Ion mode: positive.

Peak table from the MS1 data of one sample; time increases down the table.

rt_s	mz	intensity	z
419	100.270	1.1e1	-
419	114.013	7.1e0	-
419	101.071	6.1e0	-
419	110.017	4.1e0	-
420	118.965	9.1e0	-
420	265.906	8.6e0	-
421	116.971	2.6e1	-
421	126.971	2.0e1	-
422	294.865	1.2e1	-
422	180.000	5.1e0	-
422	327.833	5.1e0	-
423	109.970	2.1e1	-
423	296.879	1.7e1	-
423	102.961	1.2e1	-
423	404.745	8.7e0	-
423	245.887	8.2e0	-
424	250.868	1.2e1	-
424	174.962	7.1e0	-
424	130.008	5.1e0	-
424	100.649	4.4e0	-
425	302.869	2.2e1	-
425	272.876	1.6e1	-
425	103.962	1.3e1	-
425	439.793	1.2e1	-
425	109.515	6.1e0	-
426	163.040	1.6e1	-
426	149.940	1.1e1	-
426	102.013	1.1e1	-
426	116.953	9.5e0	-
426	401.757	7.2e0	-
426	127.972	5.1e0	-
426	101.270	5.1e0	-
426	180.975	4.1e0	-
426	101.622	3.0e0	-
427	459.809	1.5e1	-
427	257.858	1.5e1	-
427	135.974	1.4e1	-
427	165.991	9.1e0	-
429	124.964	2.1e1	-
429	443.768	1.2e1	-
430	119.961	2.0e1	-
430	259.854	2.0e1	-
430	118.962	1.2e1	-
430	114.016	9.1e0	-
430	152.977	7.1e0	-
430	100.653	6.1e0	-
431	183.973	1.0e1	-
431	285.913	7.1e0	-
431	100.852	6.3e0	-
432	102.509	2.5e1	-
432	156.993	2.1e1	-
432	261.857	1.6e1	-
432	289.854	1.0e1	-
433	211.432	1.0e1	-
433	113.521	8.8e0	-
433	135.930	7.1e0	-
434	293.886	1.6e1	-
434	252.859	1.6e1	-
434	266.886	1.3e1	-
434	102.133	7.1e0	-
434	270.878	7.1e0	-
435	109.968	1.7e1	-
435	113.941	1.4e1	-
435	151.982	9.1e0	-
435	133.935	8.1e0	-
435	274.909	5.1e0	-
435	337.823	4.1e0	-
436	146.958	1.2e1	-
436	482.831	1.1e1	-
436	220.436	7.1e0	-
436	108.910	5.1e0	-
437	116.975	1.9e1	-
438	126.965	1.9e1	-
438	313.910	1.6e1	-
438	102.011	1.5e1	-
438	100.179	7.2e0	-
438	208.941	6.5e0	-
439	250.864	1.7e1	-
439	112.963	1.4e1	-
439	225.428	5.1e0	-
440	261.856	2.1e1	-
440	304.875	1.5e1	-
440	184.930	1.3e1	-
440	102.969	1.3e1	-
441	226.871	4.4e0	-
442	334.846	1.0e1	-
442	102.129	7.7e0	-
442	195.917	5.1e0	-
443	102.101	6.9e0	-
444	110.977	2.4e1	-
444	100.350	7.2e0	-
444	335.822	4.1e0	-
445	149.940	1.6e1	-
445	252.865	1.4e1	-
445	303.859	1.0e1	-
445	100.240	6.3e0	-
446	108.518	1.7e1	-
446	293.888	1.2e1	-
446	100.476	8.8e0	-
446	436.752	8.1e0	-
447	101.372	3.0e0	-
448	112.959	1.1e1	-
448	127.967	5.1e0	-
449	447.775	9.1e0	-
449	102.133	8.1e0	-
449	149.025	7.1e0	-
450	291.894	1.9e1	-
450	268.897	9.5e0	-
450	123.969	6.1e0	-
451	259.861	1.9e1	-
451	296.880	1.8e1	-
451	294.862	8.1e0	-
452	149.936	1.8e1	-
452	401.749	1.1e1	-
452	283.855	1.0e1	-
452	113.521	4.1e0	-
453	286.960	1.9e1	-
453	144.971	1.5e1	-
453	118.961	1.0e1	-
453	171.150	9.1e0	-
453	339.822	8.1e0	-
453	179.076	6.1e0	-
453	585.649	4.1e0	-
454	108.515	1.5e1	-
454	112.961	1.4e1	-
454	523.728	4.1e0	-
455	114.018	1.1e1	-
455	151.982	1.0e1	-
455	130.009	8.1e0	-
455	405.753	6.8e0	-
455	260.844	6.1e0	-
455	103.012	6.1e0	-
456	108.965	2.6e1	-
456	391.285	9.1e0	-
456	127.974	7.1e0	-
456	399.749	6.1e0	-
456	404.738	6.1e0	-
457	298.866	1.8e1	-
457	211.434	1.4e1	-
458	252.865	1.1e1	-
458	128.030	7.6e0	-
459	133.976	2.0e1	-
459	102.011	1.1e1	-
459	100.088	9.2e0	-
459	109.518	8.1e0	-
459	113.517	7.1e0	-
459	460.825	4.2e0	-
460	183.965	1.2e1	-
460	100.437	1.0e1	-
461	271.862	9.1e0	-
461	202.424	7.9e0	-
461	273.887	6.1e0	-
461	477.818	6.1e0	-
462	142.995	2.3e1	-
462	330.842	1.6e1	-
462	313.907	1.6e1	-
462	443.778	6.1e0	-
462	367.820	5.1e0	-
463	113.940	1.3e1	-
463	252.858	1.1e1	-
463	111.971	1.0e1	-
463	185.992	9.1e0	-
464	165.989	1.4e1	-
464	405.749	1.1e1	-
464	195.911	7.5e0	-
464	100.758	7.1e0	-
464	100.655	5.1e0	-
465	161.972	1.8e1	-
465	155.970	1.6e1	-
465	254.864	9.1e0	-
465	100.909	5.7e0	-
466	102.957	1.4e1	-
466	118.966	1.2e1	-
466	439.766	1.1e1	-
467	187.926	2.1e1	-
467	135.972	1.8e1	-
467	266.892	1.5e1	-
467	407.744	7.1e0	-
467	135.935	6.7e0	-
467	100.554	4.1e0	-
468	108.908	8.1e0	-
469	183.970	1.7e1	-
469	184.928	1.3e1	-
469	114.016	1.0e1	-
469	176.964	6.1e0	-
469	113.521	4.1e0	-
470	141.988	2.6e1	-
470	243.890	1.8e1	-
470	252.863	1.3e1	-
470	100.392	8.2e0	-
470	130.008	8.1e0	-
470	110.022	8.1e0	-
471	130.969	1.1e1	-
471	190.923	5.1e0	-
472	126.968	1.9e1	-
472	116.976	1.4e1	-
472	112.961	1.1e1	-
472	152.974	6.1e0	-
472	108.904	4.1e0	-
473	294.868	1.0e1	-
